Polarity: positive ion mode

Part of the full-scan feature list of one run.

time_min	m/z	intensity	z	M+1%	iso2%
17.12	468.438	1.7e1	-	-	-
17.12	690.686	5.5e1	-	-	-
17.12	566.882	5.0e1	-	-	-
17.12	678.687	4.8e1	-	-	-
17.12	617.581	4.7e1	-	-	-
17.12	670.616	4.3e1	-	-	-
17.12	401.930	2.8e1	-	-	-
17.12	521.470	2.8e1	-	-	-
17.12	732.734	2.7e1	-	-	-
17.12	716.675	2.4e1	-	-	-
17.12	530.840	2.2e1	-	-	-
17.13	621.610	6.8e1	-	-	-
17.13	658.622	6.2e1	1	51	-
17.13	678.675	5.2e1	-	-	-
17.13	586.538	5.0e1	-	-	-
17.13	494.476	3.5e1	-	-	-
17.13	443.334	3.5e1	-	-	-
17.13	544.484	3.0e1	-	-	-
17.13	736.779	1.6e1	-	-	-
17.13	721.758	1.4e1	-	-	-
17.13	503.416	1.2e1	-	-	-
17.14	587.516	2.7e1	-	-	-
17.14	573.510	2.6e1	-	-	-
17.14	472.488	1.7e1	-	-	-
17.15	567.559	6.0e1	-	-	-
17.15	560.506	5.8e1	-	-	-
17.15	469.921	3.8e1	-	-	-
17.15	549.512	3.6e1	-	-	-
17.15	718.711	2.9e1	-	-	-
17.15	103.955	2.6e1	-	-	-
17.15	478.430	2.2e1	-	-	-
17.16	522.496	6.5e1	-	-	-
17.16	510.493	5.9e1	-	-	-
17.16	589.543	4.7e1	-	-	-
17.16	525.517	4.5e1	-	-	-
17.16	704.671	3.2e1	-	-	-
17.16	938.758	2.3e1	-	-	-
17.16	419.317	1.5e1	-	-	-
17.16	136.018	1.4e1	-	-	-
17.17	512.510	5.3e1	-	-	-
17.17	551.519	5.1e1	-	-	-
17.17	520.475	5.1e1	-	-	-
17.17	441.302	4.9e1	-	-	-
17.17	563.527	4.5e1	-	-	-
17.17	758.210	2.0e1	-	-	-
17.17	471.330	1.6e1	-	-	-
17.17	713.694	1.1e1	-	-	-
17.17	664.666	6.8e1	-	-	-
17.17	688.657	5.2e1	-	-	-
17.17	663.654	3.8e1	-	-	-
17.17	243.937	1.7e1	-	-	-
17.17	773.220	1.6e1	-	-	-
17.18	575.536	3.5e1	-	-	-
17.18	734.788	3.4e1	-	-	-
17.18	698.648	3.4e1	-	-	-
17.18	732.724	2.6e1	-	-	-
17.18	462.851	1.3e1	-	-	-
17.19	623.627	6.4e1	-	-	-
17.19	626.629	3.3e1	-	-	-
17.19	519.455	2.6e1	-	-	-
17.19	480.447	2.5e1	-	-	-
17.19	717.699	1.7e1	-	-	-
17.20	635.620	6.5e1	-	-	-
17.20	526.529	6.0e1	-	-	-
17.20	628.564	5.5e1	-	-	-
17.20	338.336	4.6e1	-	-	-
17.20	535.489	3.5e1	-	-	-
17.20	673.637	3.0e1	-	-	-
17.20	666.807	2.7e1	-	-	-
17.20	758.230	2.2e1	-	-	-
17.20	1042.787	2.0e1	-	-	-
17.21	413.263	5.9e1	-	-	-
17.21	628.582	5.6e1	-	-	-
17.21	642.583	5.5e1	-	-	-
17.21	506.455	3.9e1	-	-	-
17.21	525.508	3.9e1	-	-	-
17.21	498.501	3.8e1	-	-	-
17.21	527.523	3.2e1	-	-	-
17.21	1210.691	1.1e1	-	-	-
17.22	588.546	6.8e1	-	-	-
17.22	579.560	6.7e1	-	-	-
17.22	498.895	6.6e1	-	-	-
17.22	531.374	5.1e1	-	-	-
17.22	702.662	4.1e1	-	-	-
17.22	572.512	4.1e1	-	-	-
17.22	605.895	4.1e1	-	-	-
17.22	802.793	3.3e1	-	-	-
17.22	521.478	3.0e1	-	-	-
17.22	507.456	2.8e1	-	-	-
17.22	492.458	2.6e1	-	-	-
17.23	678.680	5.8e1	-	-	-
17.23	512.519	4.7e1	-	-	-
17.23	539.534	4.5e1	-	-	-
17.23	838.819	4.2e1	-	-	-
17.23	870.782	2.9e1	-	-	-
17.23	511.496	2.5e1	-	-	-
17.23	653.665	2.5e1	-	-	-
17.23	809.846	2.2e1	-	-	-
17.23	468.457	2.1e1	-	-	-
17.23	481.453	1.9e1	-	-	-
17.23	759.210	1.8e1	-	-	-
17.23	105.952	1.1e1	-	-	-
17.23	566.877	6.0e1	-	-	-
17.23	581.563	5.6e1	-	-	-
17.23	508.476	5.0e1	-	-	-
17.23	547.494	3.6e1	-	-	-
17.23	575.398	3.2e1	-	-	-
17.23	772.213	2.7e1	-	-	-
17.23	513.511	2.5e1	-	-	-
17.23	470.465	2.3e1	-	-	-
17.24	638.649	6.8e1	-	-	-
17.24	537.514	4.3e1	-	-	-
17.24	584.595	4.2e1	-	-	-
17.24	586.520	3.9e1	-	-	-
17.24	605.882	3.3e1	-	-	-
17.24	747.520	3.0e1	-	-	-
17.24	514.519	2.9e1	-	-	-
17.24	974.804	2.7e1	-	-	-
17.24	722.512	2.6e1	-	-	-
17.24	326.877	2.5e1	-	-	-
17.24	703.674	2.4e1	-	-	-
17.24	938.745	2.2e1	-	-	-
17.25	443.335	4.7e1	-	-	-
17.25	689.676	3.0e1	-	-	-
17.25	490.428	2.8e1	-	-	-
17.25	615.555	2.8e1	-	-	-
17.25	528.544	2.6e1	-	-	-
17.25	657.611	2.2e1	-	-	-
17.26	753.416	6.7e1	-	-	-
17.26	702.397	4.9e1	-	-	-
17.26	1083.762	4.5e1	-	-	-
17.26	496.468	4.5e1	-	-	-
17.26	700.671	4.0e1	-	-	-
17.26	692.706	3.8e1	-	-	-
17.26	659.609	3.5e1	-	-	-
17.26	748.529	3.0e1	-	-	-
17.26	736.525	2.2e1	-	-	-
17.26	709.725	1.8e1	-	-	-
17.27	522.500	6.0e1	-	-	-
17.27	680.470	5.3e1	-	-	-
17.27	591.565	5.2e1	-	-	-
17.27	553.539	4.3e1	-	-	-
17.27	718.724	3.3e1	-	-	-
17.27	570.473	2.9e1	-	-	-
17.27	731.473	2.0e1	-	-	-
17.27	466.419	2.0e1	-	-	-
17.28	524.517	6.8e1	-	-	-
17.28	526.517	6.7e1	-	-	-
17.28	743.498	6.0e1	-	-	-
17.28	1347.869	5.0e1	1	90	-
17.28	558.496	3.4e1	-	-	-
17.28	506.462	2.8e1	-	-	-
17.28	487.355	5.5e1	-	-	-
17.28	565.537	4.8e1	-	-	-
17.28	633.595	4.6e1	-	-	-
17.28	597.605	4.5e1	-	-	-
17.28	498.493	4.4e1	-	-	-
17.28	617.568	3.5e1	-	-	-
17.28	537.905	3.1e1	-	-	-
17.28	673.875	2.6e1	-	-	-
17.28	1006.737	1.9e1	-	-	-
17.28	619.413	1.8e1	-	-	-
17.28	507.476	1.8e1	-	-	-
17.29	676.662	6.8e1	-	-	-
17.29	584.604	3.9e1	-	-	-
17.29	906.805	3.8e1	-	-	-
17.29	549.502	3.8e1	-	-	-
17.29	393.300	2.9e1	-	-	-
17.29	673.644	2.6e1	-	-	-
17.29	701.668	2.5e1	-	-	-
17.29	515.886	2.1e1	-	-	-
17.29	486.500	1.8e1	-	-	-
17.29	483.477	1.5e1	-	-	-
17.30	534.490	5.7e1	-	-	-
17.30	537.516	4.1e1	-	-	-
17.30	714.684	2.7e1	-	-	-
17.30	787.807	1.9e1	-	-	-
17.30	713.665	1.6e1	-	-	-
17.30	327.239	1.1e1	-	-	-
17.31	602.550	6.6e1	-	-	-
17.31	574.522	6.2e1	-	-	-
17.31	605.562	5.7e1	-	-	-
17.31	680.684	4.8e1	-	-	-
17.31	494.464	3.8e1	-	-	-
17.31	726.688	2.4e1	-	-	-
17.31	712.672	2.3e1	-	-	-
17.32	702.852	5.8e1	-	-	-
17.32	551.534	4.6e1	-	-	-
17.32	570.586	4.5e1	-	-	-
17.32	567.559	4.2e1	-	-	-
17.32	647.628	4.2e1	-	-	-
17.32	700.657	3.0e1	-	-	-
17.32	478.436	2.2e1	-	-	-
17.32	1042.776	2.2e1	-	-	-
17.33	593.577	6.6e1	-	-	-
17.33	672.634	6.5e1	1	44	-
17.33	652.652	6.0e1	-	-	-
17.33	600.531	4.7e1	-	-	-
17.33	569.577	4.3e1	-	-	-
17.33	589.542	3.5e1	-	-	-
